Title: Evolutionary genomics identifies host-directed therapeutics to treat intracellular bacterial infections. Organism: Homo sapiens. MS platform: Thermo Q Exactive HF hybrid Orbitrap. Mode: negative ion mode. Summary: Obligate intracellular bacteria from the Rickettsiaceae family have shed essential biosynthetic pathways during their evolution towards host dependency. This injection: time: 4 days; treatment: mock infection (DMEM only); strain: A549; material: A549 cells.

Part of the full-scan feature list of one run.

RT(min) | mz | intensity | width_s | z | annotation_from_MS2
8.50 | 917.7064 | 2.9e6 | 5 | 1 |
8.51 | 1395.9339 | 2.5e6 | 9 | 1 |
8.58 | 854.6664 | 3.8e6 | 6 | 1 | PE 44:2, C49H94NO8P [M-H]-
8.61 | 737.6431 | 1.1e7 | 5 | 1 |
8.62 | 828.6509 | 9.9e6 | 6 | 1 | PE 42:1, C47H92NO8P [M-H]-
8.62 | 710.6242 | 2.9e6 | 5 | - |
8.63 | 825.4160 | 6.9e6 | 5 | 1 |
8.64 | 666.6421 | 1.9e6 | 5 | 1 |
8.64 | 734.6688 | 7.0e6 | 5 | 1 | C46H88NO5-
8.64 | 720.6524 | 4.6e6 | 5 | 1 | C45H86NO5-
8.65 | 898.7376 | 3.0e6 | 5 | 1 |
8.65 | 808.6145 | 1.7e6 | 5 | 1 |
8.66 | 711.6271 | 4.5e7 | 5 | 1 |
8.66 | 684.6081 | 1.4e7 | 5 | 1 |
8.66 | 732.6640 | 2.1e6 | 5 | 1 |
8.67 | 822.4415 | 1.9e6 | 5 | 1 |
8.68 | 708.6527 | 4.5e7 | 5 | 1 | Cer 42:1;O2, C42H83NO3 [M+CH3COO]-
8.68 | 694.6367 | 2.7e7 | 6 | 1 | C43H84NO5-
8.68 | 691.6373 | 1.3e7 | 5 | - |
8.68 | 1345.9182 | 9.1e6 | 6 | 1 |
8.68 | 648.6306 | 5.1e6 | 6 | 1 |
8.68 | 479.4835 | 2.0e6 | 6 | - |
8.71 | 675.6423 | 2.4e6 | 10 | 1 |
8.72 | 692.6576 | 7.3e6 | 5 | 1 |
8.72 | 678.6418 | 6.7e6 | 9 | 1 |
8.72 | 685.4645 | 1.7e6 | 6 | - |
8.73 | 1371.9337 | 3.6e7 | 7 | 1 |
8.74 | 1393.9149 | 4.2e6 | 7 | 1 |
8.74 | 1421.9459 | 2.6e6 | 11 | 1 |
8.79 | 776.4355 | 4.8e6 | 5 | 1 |
8.81 | 1397.9494 | 2.6e7 | 7 | 1 |
8.81 | 1419.9318 | 3.4e6 | 7 | 1 |
8.89 | 1423.9659 | 1.2e7 | 7 | 1 |
8.89 | 1446.9507 | 1.7e6 | 7 | 1 |
8.91 | 1445.9472 | 2.0e6 | 7 | - |
8.94 | 1385.9495 | 5.3e6 | 7 | 1 |
8.96 | 755.6534 | 2.5e6 | 5 | - |
8.96 | 708.6525 | 2.2e6 | 6 | 1 |
8.96 | 698.6238 | 1.9e6 | 5 | 1 |
8.97 | 725.6429 | 7.5e6 | 6 | 1 |
8.98 | 722.6684 | 3.3e6 | 6 | 1 | C45H88NO5-
8.98 | 1450.9837 | 2.8e6 | 17 | - |
9.03 | 1411.9663 | 2.6e6 | 6 | 1 |
9.05 | 958.7501 | 2.4e6 | 6 | 1 | PC 44:1, C52H102NO8P [M+CH3COO]-
9.05 | 1395.9308 | 1.9e6 | 6 | 1 |
9.08 | 1373.9497 | 1.7e7 | 7 | 1 |
9.11 | 1400.9678 | 7.4e7 | 7 | - |
9.11 | 1402.9738 | 1.2e7 | 7 | 1 |
9.11 | 1421.9471 | 6.4e6 | 9 | - |
9.11 | 699.4796 | 3.8e6 | 6 | - |
9.11 | 491.3598 | 3.6e6 | 21 | 1 |
9.13 | 1449.9785 | 3.2e6 | 20 | - |
9.13 | 1399.9649 | 8.5e7 | 7 | - |
9.13 | 1401.9709 | 3.4e7 | 7 | - |
9.13 | 1422.9504 | 5.7e6 | 9 | - |
9.13 | 699.9816 | 3.6e6 | 6 | 1 |
9.19 | 856.6818 | 2.3e6 | 6 | 1 | PE 44:1, C49H96NO8P [M-H]-
9.19 | 1425.9812 | 4.2e7 | 7 | 1 |
9.21 | 677.6577 | 3.2e6 | 5 | 1 |
9.21 | 712.4880 | 2.0e6 | 7 | 2 |
9.22 | 1447.9624 | 4.1e6 | 8 | 1 |
9.22 | 680.6573 | 7.3e6 | 5 | 1 |
9.23 | 694.6730 | 1.0e7 | 5 | 1 |
9.25 | 697.6479 | 2.2e6 | 5 | 1 |
9.25 | 853.4471 | 1.8e6 | 5 | 1 |
9.27 | 1451.9967 | 1.4e7 | 7 | 1 |
9.27 | 736.6839 | 3.8e6 | 5 | 1 |
9.27 | 722.6679 | 2.3e6 | 5 | 1 |
9.28 | 739.6586 | 4.7e6 | 5 | 1 |
9.28 | 1387.9652 | 2.1e6 | 7 | 1 |
9.28 | 1473.9785 | 2.1e6 | 7 | 1 |
9.31 | 1413.9819 | 1.0e7 | 7 | 1 |
9.35 | 1478.0094 | 2.2e6 | 19 | 1 |
9.39 | 1439.9976 | 3.1e6 | 7 | 1 |
9.42 | 1375.9648 | 3.3e6 | 6 | 1 |
9.43 | 1423.9635 | 2.2e6 | 6 | 1 |
9.47 | 1401.9807 | 1.9e7 | 7 | 1 |
9.48 | 1449.9781 | 6.5e6 | 9 | 1 |
9.49 | 1427.9972 | 8.0e7 | 7 | 1 |
9.49 | 713.4957 | 2.9e6 | 7 | 2 |
9.51 | 449.3127 | 1.8e6 | 41 | - |
9.56 | 1454.0121 | 2.0e7 | 7 | 1 |
9.58 | 1475.9937 | 2.4e6 | 7 | 1 |
9.64 | 1480.0284 | 3.9e6 | 7 | 1 |
9.67 | 1442.0134 | 5.4e6 | 7 | 1 |
9.78 | 1403.9966 | 8.7e6 | 6 | 1 |
9.78 | 1425.9794 | 1.8e6 | 6 | 1 |
9.79 | 1451.9947 | 1.7e6 | 7 | 1 |
9.80 | 1430.0129 | 9.2e6 | 7 | 1 |
9.85 | 1456.0286 | 2.2e7 | 7 | 1 |
9.85 | 1478.0099 | 3.9e6 | 8 | 1 |
11.18 | 293.1761 | 5.2e6 | 10 | 1 |
11.18 | 377.2731 | 1.0e7 | 115 | 1 |
12.03 | 505.3757 | 9.1e6 | 104 | 1 |
12.11 | 391.2888 | 2.5e7 | 101 | 1 |
12.12 | 463.3285 | 4.8e6 | 59 | 1 |
12.12 | 1058.8989 | 1.9e6 | 3 | 1 |
12.16 | 1073.8458 | 2.3e6 | 13 | - |
12.18 | 282.2520 | 1.8e6 | 124 | 1 |
12.19 | 253.2173 | 3.6e6 | 399 | 1 |
